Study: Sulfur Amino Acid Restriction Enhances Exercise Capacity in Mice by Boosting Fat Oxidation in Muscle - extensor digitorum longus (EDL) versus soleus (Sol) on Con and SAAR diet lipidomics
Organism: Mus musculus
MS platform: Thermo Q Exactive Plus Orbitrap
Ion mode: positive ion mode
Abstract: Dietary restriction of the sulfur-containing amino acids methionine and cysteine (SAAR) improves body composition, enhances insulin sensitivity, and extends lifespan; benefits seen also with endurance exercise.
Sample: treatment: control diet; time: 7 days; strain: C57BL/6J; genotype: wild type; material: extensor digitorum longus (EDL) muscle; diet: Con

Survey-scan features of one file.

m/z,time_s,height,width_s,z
266.172,724,4.2e5,11,-
407.313,724,4.2e5,10,-
512.300,724,4.2e5,15,1
513.270,724,4.0e5,11,1
293.208,724,3.4e5,11,-
822.186,724,3.4e5,12,1
568.530,724,3.3e5,15,1
439.356,724,3.2e5,18,1
363.286,724,3.2e5,8,-
433.292,724,3.2e5,10,-
377.301,724,3.1e5,10,-
842.590,724,2.9e5,8,1
467.205,724,2.8e5,8,-
553.390,724,2.8e5,11,-
751.631,724,2.7e5,8,1
304.261,724,2.7e5,8,-
748.488,724,2.6e5,7,-
433.365,724,2.5e5,11,-
259.169,724,2.5e5,14,-
803.542,724,2.4e5,17,-
888.572,724,2.3e5,7,-
427.356,724,2.2e5,99,-
458.181,724,2.2e5,12,-
451.338,724,2.2e5,7,-
517.255,724,2.0e5,12,-
423.177,724,1.9e5,11,-
479.349,724,1.9e5,8,-
587.501,724,1.9e5,12,-
864.573,724,1.9e5,6,-
481.365,724,1.8e5,10,-
721.584,724,1.8e5,8,-
449.338,724,1.8e5,10,-
605.512,724,1.8e5,8,-
416.373,724,1.8e5,8,-
477.333,724,1.7e5,7,-
397.307,724,1.6e5,13,-
647.571,724,1.6e5,14,-
589.517,724,1.6e5,10,-
573.485,724,1.5e5,6,-
691.015,724,1.5e5,15,-
478.316,725,1.3e6,15,1
590.195,725,5.5e5,8,-
463.136,725,3.4e5,8,-
381.167,725,3.0e5,113,-
465.370,725,3.0e5,11,-
399.346,725,2.3e5,32,-
435.344,725,2.0e5,10,-
269.099,725,2.0e5,14,-
343.295,725,1.9e5,11,-
391.227,725,1.9e5,6,-
339.141,725,1.9e5,11,-
428.373,725,1.7e5,18,-
419.388,725,1.7e5,87,-
468.389,725,1.5e5,149,-
415.356,725,1.5e5,96,-
585.240,726,1.5e6,8,1
499.093,726,6.5e5,8,1
465.466,726,3.8e5,11,1
385.245,726,3.7e5,7,-
593.942,726,3.4e5,27,-
482.493,726,3.3e5,10,-
447.381,726,2.9e5,12,-
570.546,726,2.6e5,13,-
846.525,726,2.0e5,14,1
386.272,726,1.7e5,8,-
593.905,726,1.7e5,14,-
341.156,726,1.6e5,15,-
301.216,726,1.5e5,8,-
675.543,728,4.3e5,8,1
326.341,728,2.3e5,10,-
533.884,728,2.3e5,14,-
355.320,728,1.7e5,18,-
541.386,728,1.4e5,7,-
814.559,729,3.0e5,13,1
811.702,729,1.8e5,20,-
783.672,731,8.8e5,69,1
797.687,731,6.3e5,21,1
449.435,731,3.3e5,14,1
824.543,732,5.0e5,15,1
710.713,732,3.3e5,11,1
623.386,732,3.1e5,8,1
466.461,732,2.1e5,11,-
494.493,732,1.8e5,11,-
676.303,732,1.7e5,10,-
695.678,732,1.5e5,11,-
724.728,733,6.1e5,10,1
808.512,733,5.1e5,11,1
736.729,733,3.7e5,13,1
716.228,733,3.4e5,10,1
738.745,733,2.2e5,10,1
902.575,735,3.7e5,8,1
353.305,735,2.0e5,10,-
764.543,736,4.5e5,10,1
488.394,736,3.7e5,11,1
575.503,736,3.5e5,11,1
608.465,736,2.7e5,8,1
354.373,736,2.3e5,10,-
547.508,736,2.0e5,18,-
486.357,736,1.9e5,8,-
458.383,736,1.7e5,10,-
